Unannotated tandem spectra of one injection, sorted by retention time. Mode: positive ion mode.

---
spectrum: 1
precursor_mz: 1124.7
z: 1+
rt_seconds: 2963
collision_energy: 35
productMz: [1066.6, 1065.7, 1106.7, 1105.7, 995.7, 994.6, 1096.7, 1038.6]
height: [1.00, 0.56, 0.25, 0.12, 0.07, 0.05, 0.04, 0.03]

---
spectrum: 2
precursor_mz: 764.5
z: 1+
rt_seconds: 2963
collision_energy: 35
productMz: [585.4, 652.4, 651.4, 567.5, 729.4, 622.6, 732.3, 623.5, 746.2, 335.5, 309.5, 747.2, 500.3]
height: [1.00, 0.28, 0.21, 0.18, 0.14, 0.07, 0.05, 0.05, 0.05, 0.04, 0.04, 0.03, 0.03]

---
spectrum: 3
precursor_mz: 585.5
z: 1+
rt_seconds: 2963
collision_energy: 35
productMz: [567.5, 493.5, 511.5, 475.3, 487.3, 501.4, 529.3, 549.4, 489.5, 461.4, 515.4, 335.4, 309.4, 473.3]
height: [1.00, 0.61, 0.30, 0.27, 0.10, 0.09, 0.09, 0.08, 0.08, 0.06, 0.06, 0.06, 0.05, 0.05]

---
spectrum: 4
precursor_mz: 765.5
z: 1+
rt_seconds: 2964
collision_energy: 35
productMz: [653.5, 586.4, 747.5, 655.4, 635.3, 581.3, 401.7, 636.4, 450.2, 335.3, 443.2, 667.6, 565.7, 694.7]
height: [1.00, 0.78, 0.38, 0.31, 0.17, 0.12, 0.11, 0.10, 0.10, 0.10, 0.09, 0.09, 0.08, 0.08]

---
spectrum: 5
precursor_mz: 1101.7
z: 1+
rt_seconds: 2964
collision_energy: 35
productMz: [665.4, 647.2, 1083.6, 485.4, 1043.5, 891.4, 607.4, 486.2, 970.4, 892.5, 339.2, 988.4, 1073.7, 504.3]
height: [1.00, 0.38, 0.36, 0.21, 0.19, 0.10, 0.09, 0.08, 0.07, 0.07, 0.06, 0.06, 0.05, 0.04]

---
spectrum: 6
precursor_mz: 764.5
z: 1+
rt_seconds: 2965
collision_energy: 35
productMz: [585.5, 652.4, 729.3, 567.6, 651.3, 731.2, 622.4, 493.5, 309.3, 745.4, 623.5]
height: [1.00, 0.16, 0.14, 0.10, 0.06, 0.04, 0.04, 0.03, 0.03, 0.03, 0.03]

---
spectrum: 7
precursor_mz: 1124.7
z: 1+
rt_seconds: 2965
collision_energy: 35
productMz: [1066.6, 1065.6, 1106.7, 1105.7, 994.6, 995.7, 1096.7, 1038.6, 1037.6, 863.5]
height: [1.00, 0.84, 0.24, 0.21, 0.07, 0.07, 0.04, 0.03, 0.03, 0.03]

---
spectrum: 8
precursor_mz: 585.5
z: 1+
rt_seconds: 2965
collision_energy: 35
productMz: [567.5, 493.4, 511.5, 475.4, 487.4, 461.4, 337.4, 549.5, 355.3, 501.3, 473.3, 351.4, 447.3, 529.3]
height: [1.00, 0.53, 0.28, 0.21, 0.08, 0.08, 0.08, 0.07, 0.07, 0.07, 0.07, 0.07, 0.06, 0.06]

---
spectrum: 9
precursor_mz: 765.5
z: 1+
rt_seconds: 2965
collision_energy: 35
productMz: [653.5, 636.4, 335.3, 747.5, 345.3, 730.6, 667.6, 671.5, 585.7, 748.2, 701.1, 409.2, 232.1, 624.3]
height: [1.00, 0.29, 0.18, 0.17, 0.14, 0.10, 0.10, 0.08, 0.08, 0.07, 0.06, 0.06, 0.06, 0.05]

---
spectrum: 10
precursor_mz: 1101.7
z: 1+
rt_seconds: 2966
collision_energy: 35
productMz: [665.3, 647.3, 1083.5, 485.3, 1043.6, 607.2, 339.1, 892.3, 486.4, 891.4, 970.4, 598.4, 504.2, 745.2]
height: [1.00, 0.33, 0.29, 0.23, 0.16, 0.07, 0.07, 0.07, 0.07, 0.05, 0.05, 0.05, 0.05, 0.05]

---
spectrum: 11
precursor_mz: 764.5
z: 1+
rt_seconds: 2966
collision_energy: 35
productMz: [585.5, 652.5, 651.6, 729.3, 746.7, 493.5, 623.3, 335.3, 621.6, 622.5, 732.3, 567.3, 333.4, 731.6]
height: [1.00, 0.25, 0.16, 0.14, 0.08, 0.06, 0.06, 0.06, 0.05, 0.05, 0.05, 0.05, 0.04, 0.04]

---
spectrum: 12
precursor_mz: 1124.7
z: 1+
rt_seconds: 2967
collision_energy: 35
productMz: [1065.7, 1066.6, 1106.7, 1105.7, 994.6, 995.7, 1095.7, 1037.6, 1038.7]
height: [1.00, 0.90, 0.22, 0.22, 0.07, 0.06, 0.04, 0.03, 0.03]

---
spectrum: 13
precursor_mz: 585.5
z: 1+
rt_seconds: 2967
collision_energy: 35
productMz: [567.4, 493.4, 475.3, 511.5, 549.4, 447.4, 487.4, 529.5, 515.5, 501.4, 335.4, 341.3, 461.3, 381.3]
height: [1.00, 0.50, 0.25, 0.20, 0.13, 0.08, 0.08, 0.07, 0.07, 0.07, 0.07, 0.06, 0.06, 0.06]

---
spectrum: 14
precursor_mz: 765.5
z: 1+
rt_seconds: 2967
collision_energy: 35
productMz: [653.5, 667.5, 333.2, 586.5, 747.3, 523.7, 655.5, 748.3, 654.3, 337.5, 736.0, 551.5, 626.5, 706.8]
height: [1.00, 0.33, 0.21, 0.20, 0.20, 0.16, 0.13, 0.11, 0.10, 0.09, 0.09, 0.09, 0.08, 0.08]

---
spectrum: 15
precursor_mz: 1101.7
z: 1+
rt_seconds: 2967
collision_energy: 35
productMz: [665.2, 1083.6, 647.4, 1043.4, 485.3, 607.3, 486.3, 891.4, 892.4, 504.3, 970.6, 745.3, 1073.6, 339.2]
height: [1.00, 0.35, 0.31, 0.19, 0.18, 0.10, 0.08, 0.08, 0.06, 0.06, 0.05, 0.05, 0.05, 0.05]

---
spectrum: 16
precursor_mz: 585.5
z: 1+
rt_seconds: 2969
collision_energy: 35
productMz: [567.4, 493.4, 511.4, 475.4, 501.4, 487.5, 461.3, 529.5, 543.5, 549.5, 515.3, 335.3, 241.2, 473.4]
height: [1.00, 0.51, 0.24, 0.23, 0.09, 0.09, 0.08, 0.07, 0.07, 0.06, 0.06, 0.06, 0.06, 0.05]

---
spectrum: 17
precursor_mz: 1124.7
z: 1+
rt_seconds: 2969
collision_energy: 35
productMz: [1066.6, 1065.7, 1106.7, 1105.7, 994.6, 995.7, 1038.7, 1096.7]
height: [1.00, 0.84, 0.26, 0.19, 0.08, 0.06, 0.05, 0.05]

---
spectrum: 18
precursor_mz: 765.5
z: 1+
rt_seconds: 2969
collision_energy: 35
productMz: [653.4, 586.5, 747.5, 335.3, 655.3, 568.7, 593.7, 540.2, 624.4, 391.2, 494.5, 561.9, 488.9, 609.3]
height: [1.00, 0.43, 0.28, 0.27, 0.22, 0.19, 0.14, 0.13, 0.13, 0.13, 0.12, 0.12, 0.11, 0.11]

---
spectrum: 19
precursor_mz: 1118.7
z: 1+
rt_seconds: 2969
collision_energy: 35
productMz: [1091.6, 1075.7, 1089.6, 1008.4, 1090.6, 962.6, 1033.7, 942.7, 602.2, 961.6, 895.8, 541.5, 777.5, 980.4]
height: [1.00, 0.60, 0.28, 0.26, 0.18, 0.17, 0.16, 0.14, 0.13, 0.12, 0.12, 0.12, 0.11, 0.10]

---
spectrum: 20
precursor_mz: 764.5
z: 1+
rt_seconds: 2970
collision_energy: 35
productMz: [585.4, 567.4, 729.0, 652.5, 651.4, 623.4, 309.1, 729.6, 307.3, 475.5, 335.1]
height: [1.00, 0.15, 0.12, 0.12, 0.10, 0.06, 0.06, 0.05, 0.04, 0.04, 0.04]

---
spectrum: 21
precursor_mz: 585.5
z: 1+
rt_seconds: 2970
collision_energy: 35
productMz: [567.5, 493.4, 511.5, 475.4, 461.4, 549.4, 487.4, 337.3, 473.4, 529.3, 501.4, 395.4, 309.3, 335.3]
height: [1.00, 0.47, 0.22, 0.18, 0.11, 0.07, 0.07, 0.07, 0.07, 0.06, 0.06, 0.06, 0.06, 0.06]

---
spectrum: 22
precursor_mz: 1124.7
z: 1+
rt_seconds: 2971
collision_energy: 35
productMz: [1066.7, 1065.7, 1106.6, 1105.7, 995.6, 994.7, 1096.7, 1038.7, 1037.7]
height: [1.00, 0.77, 0.27, 0.17, 0.06, 0.06, 0.04, 0.04, 0.03]

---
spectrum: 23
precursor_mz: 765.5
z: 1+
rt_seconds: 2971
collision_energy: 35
productMz: [653.6, 586.4, 635.5, 592.6, 333.3, 747.1, 553.2, 512.2, 599.5, 733.2, 669.2, 632.7, 448.4, 539.4]
height: [1.00, 0.24, 0.14, 0.12, 0.10, 0.09, 0.08, 0.07, 0.06, 0.06, 0.06, 0.05, 0.05, 0.05]

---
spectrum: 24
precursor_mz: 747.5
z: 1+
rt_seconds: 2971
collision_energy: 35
productMz: [585.5, 729.5, 635.4, 711.6, 693.4, 469.3, 583.4, 728.8, 747.5, 547.2, 651.5, 447.5, 730.5, 669.5]
height: [1.00, 0.56, 0.37, 0.20, 0.19, 0.16, 0.14, 0.14, 0.06, 0.06, 0.05, 0.05, 0.05, 0.05]

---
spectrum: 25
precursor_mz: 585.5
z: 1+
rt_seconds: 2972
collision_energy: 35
productMz: [567.4, 493.5, 511.4, 475.4, 487.4, 529.4, 515.4, 335.3, 549.4, 501.4, 309.4, 473.4, 461.3, 213.2]
height: [1.00, 0.49, 0.19, 0.18, 0.10, 0.09, 0.08, 0.08, 0.07, 0.07, 0.06, 0.06, 0.05, 0.05]

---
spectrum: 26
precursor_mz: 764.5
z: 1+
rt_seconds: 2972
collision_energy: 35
productMz: [585.6, 729.3, 652.4, 584.9, 567.5, 651.5, 335.4, 493.3, 307.3, 622.4, 666.4, 746.6, 515.4, 333.2]
height: [1.00, 0.28, 0.21, 0.20, 0.10, 0.08, 0.08, 0.05, 0.05, 0.05, 0.05, 0.04, 0.04, 0.04]

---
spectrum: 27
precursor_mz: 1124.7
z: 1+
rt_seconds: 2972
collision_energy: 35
productMz: [1066.6, 1065.6, 1106.7, 1105.7, 995.6, 994.6, 1038.7, 1096.7]
height: [1.00, 0.75, 0.28, 0.16, 0.07, 0.07, 0.04, 0.04]

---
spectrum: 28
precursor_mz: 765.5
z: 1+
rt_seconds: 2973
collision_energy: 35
productMz: [653.4, 586.4, 655.1, 747.4, 635.5, 512.5, 568.4, 626.5, 730.6, 680.4, 471.2, 722.3, 541.3, 375.3]
height: [1.00, 0.61, 0.21, 0.17, 0.15, 0.11, 0.10, 0.10, 0.09, 0.09, 0.09, 0.08, 0.08, 0.07]

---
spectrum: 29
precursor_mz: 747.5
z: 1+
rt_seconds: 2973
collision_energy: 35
productMz: [585.4, 729.4, 635.3, 711.4, 693.6, 317.3, 730.3, 627.6, 651.4, 469.1, 607.4, 479.3, 669.3, 675.7]
height: [1.00, 0.63, 0.17, 0.13, 0.13, 0.11, 0.10, 0.09, 0.08, 0.08, 0.08, 0.06, 0.05, 0.05]

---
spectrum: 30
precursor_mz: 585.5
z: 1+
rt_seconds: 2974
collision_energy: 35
productMz: [567.4, 493.4, 475.3, 511.4, 515.3, 487.3, 309.4, 501.4, 461.5, 337.3, 529.5, 395.3, 335.4, 549.6]
height: [1.00, 0.51, 0.21, 0.20, 0.09, 0.07, 0.07, 0.07, 0.06, 0.06, 0.06, 0.06, 0.06, 0.06]

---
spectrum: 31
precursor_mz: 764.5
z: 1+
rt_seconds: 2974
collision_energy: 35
productMz: [585.5, 652.6, 729.5, 651.5, 567.6, 591.5, 746.8, 493.6, 335.3, 333.3, 622.4]
height: [1.00, 0.22, 0.16, 0.16, 0.10, 0.05, 0.05, 0.05, 0.04, 0.04, 0.03]

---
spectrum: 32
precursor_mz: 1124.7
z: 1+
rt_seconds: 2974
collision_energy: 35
productMz: [1066.6, 1065.6, 1106.7, 1105.6, 995.7, 994.6, 1038.7, 1096.7]
height: [1.00, 0.81, 0.26, 0.18, 0.08, 0.05, 0.04, 0.04]

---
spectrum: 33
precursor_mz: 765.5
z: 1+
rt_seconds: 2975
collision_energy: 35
productMz: [653.4, 586.2, 747.2, 656.3, 558.6, 667.6, 540.1, 655.5, 733.2, 737.2, 333.3, 568.6, 716.3, 441.5]
height: [1.00, 0.96, 0.41, 0.22, 0.22, 0.21, 0.18, 0.16, 0.15, 0.15, 0.15, 0.13, 0.12, 0.12]

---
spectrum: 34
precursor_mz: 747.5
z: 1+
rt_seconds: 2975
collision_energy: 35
productMz: [585.5, 729.3, 693.4, 635.4, 711.6, 672.8, 649.4, 730.5, 716.2, 469.4, 637.6, 479.0, 571.5, 634.3]
height: [1.00, 0.40, 0.25, 0.14, 0.11, 0.09, 0.08, 0.07, 0.07, 0.06, 0.06, 0.06, 0.05, 0.05]

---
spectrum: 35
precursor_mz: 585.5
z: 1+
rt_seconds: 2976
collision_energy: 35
productMz: [567.5, 493.4, 475.3, 511.4, 529.5, 487.4, 461.5, 549.5, 473.3, 395.3, 515.5, 501.4, 369.5, 447.4]
height: [1.00, 0.53, 0.21, 0.21, 0.12, 0.11, 0.08, 0.08, 0.07, 0.07, 0.07, 0.06, 0.06, 0.06]

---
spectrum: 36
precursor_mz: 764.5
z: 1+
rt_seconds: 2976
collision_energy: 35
productMz: [585.5, 567.5, 652.4, 729.3, 651.5, 335.3, 307.2, 622.4, 746.7]
height: [1.00, 0.21, 0.18, 0.17, 0.15, 0.09, 0.05, 0.05, 0.03]

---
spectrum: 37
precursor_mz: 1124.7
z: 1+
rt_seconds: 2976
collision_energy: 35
productMz: [1066.6, 1065.6, 1106.7, 1105.7, 995.7, 994.7, 1038.6, 1096.6]
height: [1.00, 0.62, 0.25, 0.14, 0.07, 0.05, 0.04, 0.04]

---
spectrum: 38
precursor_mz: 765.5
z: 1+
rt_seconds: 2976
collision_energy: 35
productMz: [653.7, 586.4, 653.0, 568.3, 747.4, 635.8, 308.5, 655.4, 730.3, 540.2, 689.4, 596.3, 359.3, 490.5]
height: [1.00, 0.68, 0.31, 0.25, 0.24, 0.23, 0.19, 0.18, 0.18, 0.14, 0.13, 0.12, 0.11, 0.11]

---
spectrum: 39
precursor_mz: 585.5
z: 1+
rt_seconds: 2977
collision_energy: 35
productMz: [567.4, 493.4, 475.4, 511.5, 487.3, 501.5, 461.3, 529.4, 549.5, 473.4, 515.5, 447.3, 199.1, 355.3]
height: [1.00, 0.51, 0.26, 0.25, 0.11, 0.10, 0.09, 0.08, 0.07, 0.07, 0.06, 0.06, 0.06, 0.06]

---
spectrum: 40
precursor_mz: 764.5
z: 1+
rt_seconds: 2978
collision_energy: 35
productMz: [585.5, 567.4, 652.5, 729.2, 651.5, 746.9, 711.2, 337.4]
height: [1.00, 0.18, 0.10, 0.09, 0.08, 0.06, 0.04, 0.04]

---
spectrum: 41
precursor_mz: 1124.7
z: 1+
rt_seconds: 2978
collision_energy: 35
productMz: [1066.7, 1065.7, 1106.8, 1105.8, 995.7, 994.6, 1038.7, 1096.7]
height: [1.00, 0.76, 0.25, 0.23, 0.08, 0.07, 0.04, 0.04]

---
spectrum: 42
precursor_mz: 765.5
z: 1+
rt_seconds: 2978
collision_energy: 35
productMz: [653.4, 747.1, 635.6, 586.1, 540.5, 655.3, 494.5, 586.8, 568.4, 512.4, 539.4, 730.5, 516.1, 707.4]
height: [1.00, 0.32, 0.30, 0.25, 0.12, 0.10, 0.10, 0.09, 0.08, 0.08, 0.08, 0.06, 0.06, 0.06]

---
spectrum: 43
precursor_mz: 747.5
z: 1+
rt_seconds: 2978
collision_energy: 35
productMz: [585.4, 729.4, 711.4, 635.4, 583.3, 407.2, 521.3, 467.3, 730.4, 317.1, 397.2, 649.5, 567.6, 595.5]
height: [1.00, 0.31, 0.11, 0.10, 0.06, 0.06, 0.05, 0.05, 0.05, 0.04, 0.04, 0.04, 0.04, 0.04]

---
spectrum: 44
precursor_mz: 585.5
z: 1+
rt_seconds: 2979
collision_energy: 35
productMz: [567.4, 493.4, 475.5, 511.5, 501.4, 461.4, 549.5, 335.3, 515.4, 333.4, 447.5, 395.3, 433.4, 487.4]
height: [1.00, 0.46, 0.23, 0.19, 0.11, 0.09, 0.08, 0.07, 0.07, 0.06, 0.06, 0.06, 0.06, 0.06]

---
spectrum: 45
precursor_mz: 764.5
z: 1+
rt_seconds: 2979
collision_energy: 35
productMz: [585.4, 652.5, 567.5, 729.3, 651.4, 746.9, 335.4, 493.5, 423.4, 409.4]
height: [1.00, 0.15, 0.14, 0.13, 0.10, 0.07, 0.06, 0.03, 0.03, 0.03]

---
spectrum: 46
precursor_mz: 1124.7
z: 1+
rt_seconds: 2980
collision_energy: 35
productMz: [1065.7, 1066.6, 1105.6, 1106.7, 994.6, 995.6, 1038.7, 1095.6]
height: [1.00, 0.98, 0.24, 0.24, 0.09, 0.07, 0.04, 0.04]

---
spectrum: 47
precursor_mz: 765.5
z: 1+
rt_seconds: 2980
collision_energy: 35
productMz: [653.6, 747.5, 667.3, 481.1, 586.6, 637.8, 733.1, 652.7, 626.5, 585.8, 723.1, 651.7, 585.2, 283.6]
height: [1.00, 0.21, 0.16, 0.15, 0.14, 0.11, 0.10, 0.10, 0.09, 0.09, 0.07, 0.07, 0.07, 0.06]

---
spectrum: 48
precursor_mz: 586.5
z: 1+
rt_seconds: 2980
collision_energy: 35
productMz: [567.4, 568.5, 493.4, 494.5, 511.3, 475.4, 512.4, 476.4, 488.3, 487.4, 529.6, 549.5, 501.4, 309.4]
height: [1.00, 0.75, 0.60, 0.43, 0.27, 0.18, 0.17, 0.13, 0.11, 0.10, 0.09, 0.08, 0.08, 0.08]

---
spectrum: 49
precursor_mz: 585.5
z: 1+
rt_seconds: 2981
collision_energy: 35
productMz: [567.5, 493.4, 475.4, 511.5, 473.4, 447.3, 461.4, 515.3, 529.6, 489.4, 501.4, 337.3, 549.5, 241.2]
height: [1.00, 0.45, 0.26, 0.22, 0.10, 0.08, 0.08, 0.07, 0.07, 0.06, 0.06, 0.06, 0.06, 0.05]

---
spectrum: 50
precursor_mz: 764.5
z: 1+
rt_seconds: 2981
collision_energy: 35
productMz: [585.4, 567.5, 651.7, 729.5, 652.6, 746.6, 335.3, 493.4, 747.4, 307.3, 475.5]
height: [1.00, 0.14, 0.11, 0.10, 0.08, 0.05, 0.04, 0.04, 0.03, 0.03, 0.03]

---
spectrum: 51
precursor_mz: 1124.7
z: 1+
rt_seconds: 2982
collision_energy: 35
productMz: [1066.6, 1065.7, 1106.7, 1105.6, 995.6, 994.6, 1038.7, 1096.7, 1095.6]
height: [1.00, 0.92, 0.26, 0.18, 0.08, 0.07, 0.05, 0.04, 0.03]

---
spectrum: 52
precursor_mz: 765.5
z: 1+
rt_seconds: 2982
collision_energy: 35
productMz: [653.5, 747.6, 586.7, 568.6, 586.0, 541.5, 667.7, 738.3, 636.7, 281.5, 651.1, 496.4, 584.9, 618.4]
height: [1.00, 0.29, 0.23, 0.11, 0.11, 0.10, 0.09, 0.09, 0.08, 0.08, 0.08, 0.07, 0.06, 0.06]

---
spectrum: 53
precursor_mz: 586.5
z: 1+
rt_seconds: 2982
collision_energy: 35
productMz: [568.5, 567.4, 493.4, 494.5, 512.5, 475.4, 511.4, 476.4, 487.4, 488.4, 333.3, 461.4, 241.3, 516.4]
height: [1.00, 0.91, 0.54, 0.46, 0.25, 0.22, 0.20, 0.18, 0.12, 0.10, 0.08, 0.08, 0.08, 0.07]

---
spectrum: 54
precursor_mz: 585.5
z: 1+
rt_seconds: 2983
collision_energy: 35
productMz: [567.5, 493.4, 511.5, 475.4, 309.4, 549.4, 489.4, 487.4, 381.4, 461.3, 529.4, 501.4, 531.6, 515.6]
height: [1.00, 0.50, 0.27, 0.23, 0.09, 0.09, 0.08, 0.07, 0.07, 0.07, 0.07, 0.06, 0.06, 0.05]

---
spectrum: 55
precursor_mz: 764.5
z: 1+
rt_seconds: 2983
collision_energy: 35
productMz: [585.4, 652.4, 567.4, 729.4, 651.5, 746.3, 728.2, 336.8, 493.5, 616.4, 305.3, 307.3]
height: [1.00, 0.22, 0.14, 0.13, 0.11, 0.05, 0.04, 0.04, 0.03, 0.03, 0.03, 0.03]

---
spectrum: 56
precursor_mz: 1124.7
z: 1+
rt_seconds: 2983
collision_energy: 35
productMz: [1065.6, 1066.6, 1106.7, 1105.7, 994.6, 995.6, 1038.7, 1037.7, 1095.7]
height: [1.00, 0.93, 0.25, 0.23, 0.08, 0.07, 0.04, 0.04, 0.04]

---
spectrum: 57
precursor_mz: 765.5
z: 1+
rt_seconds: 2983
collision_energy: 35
productMz: [653.7, 655.3, 586.5, 747.5, 653.0, 667.7, 597.6, 568.4, 750.0, 730.2, 707.7, 737.8, 738.7, 483.2]
height: [1.00, 0.58, 0.53, 0.34, 0.28, 0.25, 0.16, 0.12, 0.12, 0.12, 0.11, 0.10, 0.10, 0.10]

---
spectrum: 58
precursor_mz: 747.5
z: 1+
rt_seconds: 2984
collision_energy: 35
productMz: [585.5, 729.3, 693.5, 711.2, 730.3, 635.4, 597.6, 675.7, 649.7, 359.0, 627.7, 712.0, 301.5, 220.7]
height: [1.00, 0.45, 0.17, 0.16, 0.13, 0.11, 0.07, 0.07, 0.05, 0.05, 0.05, 0.05, 0.05, 0.04]

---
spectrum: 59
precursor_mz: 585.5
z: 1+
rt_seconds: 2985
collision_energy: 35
productMz: [567.4, 493.4, 475.4, 511.4, 461.5, 501.4, 487.4, 549.5, 335.4, 529.4, 333.3, 369.3, 447.4, 309.3]
height: [1.00, 0.51, 0.24, 0.22, 0.10, 0.08, 0.08, 0.08, 0.08, 0.07, 0.06, 0.06, 0.06, 0.06]

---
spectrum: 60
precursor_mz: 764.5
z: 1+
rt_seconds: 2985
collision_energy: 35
productMz: [585.4, 729.2, 567.5, 652.5, 651.4, 335.2, 746.6, 307.1, 731.5, 745.6, 475.5, 493.5, 487.8]
height: [1.00, 0.21, 0.15, 0.14, 0.13, 0.12, 0.05, 0.05, 0.05, 0.04, 0.04, 0.04, 0.03]

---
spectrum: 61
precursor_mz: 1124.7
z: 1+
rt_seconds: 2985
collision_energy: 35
productMz: [1066.6, 1065.7, 1106.6, 1105.6, 995.6, 994.5, 1038.5, 1096.7]
height: [1.00, 0.78, 0.25, 0.15, 0.07, 0.05, 0.04, 0.03]

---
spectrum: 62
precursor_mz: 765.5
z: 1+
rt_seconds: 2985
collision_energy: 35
productMz: [653.5, 586.5, 636.5, 621.3, 632.6, 464.5, 487.3, 609.4, 454.5, 677.4, 667.6, 337.2, 336.2, 746.9]
height: [1.00, 0.43, 0.22, 0.09, 0.09, 0.08, 0.07, 0.06, 0.06, 0.06, 0.06, 0.06, 0.06, 0.06]

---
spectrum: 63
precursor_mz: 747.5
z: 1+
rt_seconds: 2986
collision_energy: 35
productMz: [585.4, 729.4, 635.4, 711.5, 693.6, 317.4, 597.7, 672.8, 451.2, 649.2, 404.9, 629.8, 609.3, 479.2]
height: [1.00, 0.76, 0.44, 0.21, 0.17, 0.14, 0.11, 0.10, 0.10, 0.10, 0.08, 0.07, 0.07, 0.07]

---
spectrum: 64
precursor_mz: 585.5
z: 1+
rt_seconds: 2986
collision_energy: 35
productMz: [567.5, 493.4, 511.4, 475.4, 487.3, 549.5, 461.4, 309.4, 337.4, 515.4, 529.4, 395.4, 335.4, 213.1]
height: [1.00, 0.55, 0.23, 0.20, 0.13, 0.10, 0.09, 0.08, 0.08, 0.08, 0.07, 0.07, 0.07, 0.06]

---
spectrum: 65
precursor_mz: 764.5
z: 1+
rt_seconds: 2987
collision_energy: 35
productMz: [585.5, 567.5, 652.5, 729.2, 651.5, 335.4, 515.5, 729.8, 746.4, 747.1, 707.0, 391.4, 554.1, 745.1]
height: [1.00, 0.19, 0.16, 0.14, 0.07, 0.07, 0.05, 0.04, 0.04, 0.04, 0.04, 0.04, 0.03, 0.03]

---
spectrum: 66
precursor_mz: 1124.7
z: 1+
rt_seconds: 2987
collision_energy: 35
productMz: [1065.6, 1066.6, 1106.6, 1105.7, 994.7, 995.6, 1038.7, 1037.7, 1095.5, 863.6]
height: [1.00, 0.89, 0.23, 0.22, 0.07, 0.06, 0.04, 0.04, 0.03, 0.03]

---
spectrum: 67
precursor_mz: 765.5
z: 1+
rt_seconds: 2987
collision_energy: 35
productMz: [653.6, 747.3, 586.1, 258.9, 667.6, 671.9, 596.4, 623.4, 748.4, 728.4, 681.5, 561.8, 655.4, 273.1]
height: [1.00, 0.29, 0.20, 0.13, 0.10, 0.10, 0.10, 0.10, 0.10, 0.10, 0.09, 0.09, 0.08, 0.08]

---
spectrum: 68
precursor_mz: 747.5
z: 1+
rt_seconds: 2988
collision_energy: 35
productMz: [585.4, 729.4, 711.3, 635.7, 730.4, 317.2, 583.4, 693.3, 609.8, 719.6, 591.9, 467.1, 649.4, 673.2]
height: [1.00, 0.64, 0.25, 0.20, 0.16, 0.14, 0.09, 0.09, 0.08, 0.08, 0.07, 0.06, 0.05, 0.05]

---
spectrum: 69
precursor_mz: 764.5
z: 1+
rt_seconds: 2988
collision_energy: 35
productMz: [585.5, 729.3, 652.5, 567.4, 651.3, 335.2, 747.0, 475.3, 634.3, 459.0, 489.3, 497.2, 503.2, 307.3]
height: [1.00, 0.30, 0.25, 0.14, 0.12, 0.09, 0.08, 0.04, 0.04, 0.04, 0.04, 0.04, 0.03, 0.03]

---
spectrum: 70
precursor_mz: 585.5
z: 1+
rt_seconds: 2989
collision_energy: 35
productMz: [567.4, 493.4, 475.4, 511.4, 309.4, 487.4, 529.4, 461.3, 351.4, 473.3, 335.3, 501.4, 369.3, 327.3]
height: [1.00, 0.55, 0.22, 0.21, 0.09, 0.08, 0.08, 0.07, 0.06, 0.06, 0.06, 0.06, 0.05, 0.05]

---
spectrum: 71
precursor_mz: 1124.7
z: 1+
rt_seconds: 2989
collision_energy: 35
productMz: [1066.6, 1065.7, 1106.7, 1105.6, 994.6, 995.6, 1038.6]
height: [1.00, 0.91, 0.24, 0.21, 0.07, 0.06, 0.04]

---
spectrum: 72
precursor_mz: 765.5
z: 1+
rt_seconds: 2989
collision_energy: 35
productMz: [653.5, 747.5, 586.5, 667.5, 585.4, 730.4, 509.1, 612.6, 655.4, 294.6, 636.5, 635.1, 534.7, 541.3]
height: [1.00, 0.47, 0.32, 0.26, 0.19, 0.14, 0.13, 0.13, 0.13, 0.13, 0.12, 0.12, 0.11, 0.10]

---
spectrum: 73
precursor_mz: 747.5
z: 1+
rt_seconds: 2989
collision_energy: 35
productMz: [585.4, 729.3, 635.5, 730.3, 711.3, 317.3, 597.4, 377.3, 487.2, 469.4, 675.5, 649.5, 307.4, 668.4]
height: [1.00, 0.40, 0.31, 0.15, 0.13, 0.12, 0.10, 0.09, 0.09, 0.07, 0.07, 0.07, 0.07, 0.06]

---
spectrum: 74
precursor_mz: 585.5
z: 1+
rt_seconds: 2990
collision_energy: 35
productMz: [567.5, 493.5, 511.5, 475.5, 515.5, 487.5, 549.5, 501.3, 395.4, 529.5, 405.4, 309.3, 281.3, 461.5]
height: [1.00, 0.59, 0.30, 0.23, 0.09, 0.08, 0.07, 0.07, 0.07, 0.06, 0.06, 0.06, 0.06, 0.06]

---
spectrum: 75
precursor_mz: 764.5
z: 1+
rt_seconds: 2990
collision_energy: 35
productMz: [585.4, 567.4, 652.5, 335.2, 729.3, 651.5, 746.7, 307.2, 745.6, 369.6, 493.5]
height: [1.00, 0.18, 0.16, 0.12, 0.11, 0.05, 0.04, 0.04, 0.04, 0.03, 0.03]

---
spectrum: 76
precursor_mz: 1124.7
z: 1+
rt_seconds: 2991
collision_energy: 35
productMz: [1066.6, 1065.7, 1106.7, 1105.7, 995.6, 994.6, 1096.6, 1038.7]
height: [1.00, 0.85, 0.25, 0.19, 0.08, 0.06, 0.04, 0.04]

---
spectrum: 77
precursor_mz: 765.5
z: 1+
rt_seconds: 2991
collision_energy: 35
productMz: [653.5, 586.6, 540.1, 719.2, 667.6, 579.6, 666.8, 585.4, 730.4, 568.4, 513.4, 352.2, 641.6, 487.2]
height: [1.00, 0.25, 0.24, 0.15, 0.11, 0.11, 0.11, 0.09, 0.09, 0.09, 0.09, 0.09, 0.09, 0.08]

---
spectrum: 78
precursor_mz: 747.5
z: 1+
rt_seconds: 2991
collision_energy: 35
productMz: [585.4, 729.3, 635.4, 730.2, 711.4, 497.5, 649.5, 317.4, 609.7, 669.4, 475.5, 597.4, 720.1, 608.7]
height: [1.00, 0.41, 0.27, 0.23, 0.20, 0.09, 0.08, 0.08, 0.08, 0.08, 0.08, 0.07, 0.06, 0.06]

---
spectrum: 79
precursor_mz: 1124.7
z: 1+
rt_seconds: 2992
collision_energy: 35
productMz: [1065.6, 1066.7, 1106.7, 1105.7, 995.8, 994.6, 1095.6, 1038.7, 1037.8, 1096.6]
height: [1.00, 0.92, 0.22, 0.22, 0.08, 0.07, 0.03, 0.03, 0.03, 0.03]

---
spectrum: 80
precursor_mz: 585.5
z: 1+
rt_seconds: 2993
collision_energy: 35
productMz: [567.4, 493.4, 475.4, 511.4, 501.3, 487.4, 515.3, 529.4, 549.6, 337.3, 213.2, 447.4, 395.3, 473.4]
height: [1.00, 0.51, 0.25, 0.25, 0.09, 0.07, 0.07, 0.06, 0.06, 0.05, 0.05, 0.05, 0.05, 0.05]

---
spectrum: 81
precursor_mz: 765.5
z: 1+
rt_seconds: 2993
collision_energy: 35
productMz: [653.5, 747.5, 586.3, 655.3, 607.9, 636.2, 337.3, 730.3, 541.1, 667.2, 552.4, 518.6, 624.5, 420.5]
height: [1.00, 0.52, 0.50, 0.23, 0.17, 0.16, 0.14, 0.10, 0.10, 0.07, 0.07, 0.07, 0.07, 0.06]

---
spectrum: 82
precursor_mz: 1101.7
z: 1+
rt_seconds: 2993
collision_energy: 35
productMz: [665.3, 1083.5, 647.3, 485.2, 1043.6, 607.3, 891.4, 970.5, 486.2, 339.2, 892.5, 1073.6, 504.1, 536.0]
height: [1.00, 0.39, 0.35, 0.25, 0.13, 0.12, 0.08, 0.08, 0.07, 0.06, 0.05, 0.05, 0.04, 0.04]

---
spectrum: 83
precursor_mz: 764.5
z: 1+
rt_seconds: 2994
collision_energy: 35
productMz: [585.4, 652.6, 651.7, 729.3, 567.5, 307.4, 335.3, 493.3, 746.5, 515.4, 554.3, 333.3]
height: [1.00, 0.24, 0.21, 0.18, 0.15, 0.08, 0.08, 0.06, 0.05, 0.04, 0.04, 0.03]

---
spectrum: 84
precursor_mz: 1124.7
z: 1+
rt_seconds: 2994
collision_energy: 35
productMz: [1066.6, 1065.7, 1106.6, 1105.6, 994.6, 995.6, 1038.7, 1096.7, 863.4]
height: [1.00, 0.93, 0.28, 0.23, 0.07, 0.06, 0.04, 0.04, 0.03]

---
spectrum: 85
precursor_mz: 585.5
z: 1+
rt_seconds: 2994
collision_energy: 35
productMz: [567.5, 493.5, 511.5, 475.4, 487.5, 549.5, 473.3, 501.5, 515.4, 461.3, 335.2, 309.3, 337.4, 489.4]
height: [1.00, 0.51, 0.27, 0.22, 0.09, 0.08, 0.07, 0.07, 0.07, 0.07, 0.07, 0.06, 0.06, 0.05]

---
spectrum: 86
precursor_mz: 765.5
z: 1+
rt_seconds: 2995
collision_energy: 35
productMz: [653.5, 655.4, 586.4, 375.5, 485.3, 635.8, 730.2, 636.6, 540.3, 654.6, 555.5, 747.4, 493.5, 334.6]
height: [1.00, 0.24, 0.24, 0.20, 0.17, 0.16, 0.14, 0.12, 0.11, 0.10, 0.10, 0.09, 0.08, 0.08]

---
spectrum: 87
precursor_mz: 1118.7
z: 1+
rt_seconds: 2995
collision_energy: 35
productMz: [1091.8, 962.7, 877.2, 1023.6, 738.3, 1008.3, 801.2, 1101.8, 863.8, 722.5, 1090.9, 893.4, 879.9, 693.7]
height: [1.00, 0.53, 0.34, 0.29, 0.24, 0.23, 0.21, 0.19, 0.18, 0.17, 0.14, 0.14, 0.13, 0.13]

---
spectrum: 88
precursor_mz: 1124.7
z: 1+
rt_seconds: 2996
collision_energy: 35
productMz: [1066.6, 1065.7, 1106.7, 1105.8, 995.7, 994.6, 1096.8, 1038.7, 1095.7]
height: [1.00, 0.65, 0.22, 0.17, 0.07, 0.06, 0.04, 0.04, 0.03]

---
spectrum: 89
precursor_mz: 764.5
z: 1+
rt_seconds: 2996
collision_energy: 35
productMz: [585.4, 651.5, 567.6, 652.6, 729.3, 333.3, 746.5, 443.2, 493.4, 375.6, 609.6, 513.4, 553.6, 485.1]
height: [1.00, 0.25, 0.25, 0.19, 0.13, 0.09, 0.07, 0.07, 0.06, 0.06, 0.05, 0.04, 0.04, 0.04]

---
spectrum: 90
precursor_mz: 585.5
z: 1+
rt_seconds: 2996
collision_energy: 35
productMz: [567.4, 493.5, 475.4, 511.4, 501.4, 515.4, 549.4, 529.3, 395.3, 487.4, 213.2, 241.4, 363.3, 503.4]
height: [1.00, 0.53, 0.27, 0.18, 0.10, 0.10, 0.09, 0.08, 0.08, 0.08, 0.07, 0.06, 0.06, 0.06]

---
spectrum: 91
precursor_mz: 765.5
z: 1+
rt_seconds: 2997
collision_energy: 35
productMz: [653.5, 586.5, 747.5, 540.3, 737.4, 734.3, 309.3, 585.3, 742.9, 517.2, 568.5, 335.2, 719.3, 553.4]
height: [1.00, 0.58, 0.53, 0.29, 0.16, 0.15, 0.14, 0.14, 0.13, 0.13, 0.12, 0.10, 0.10, 0.09]
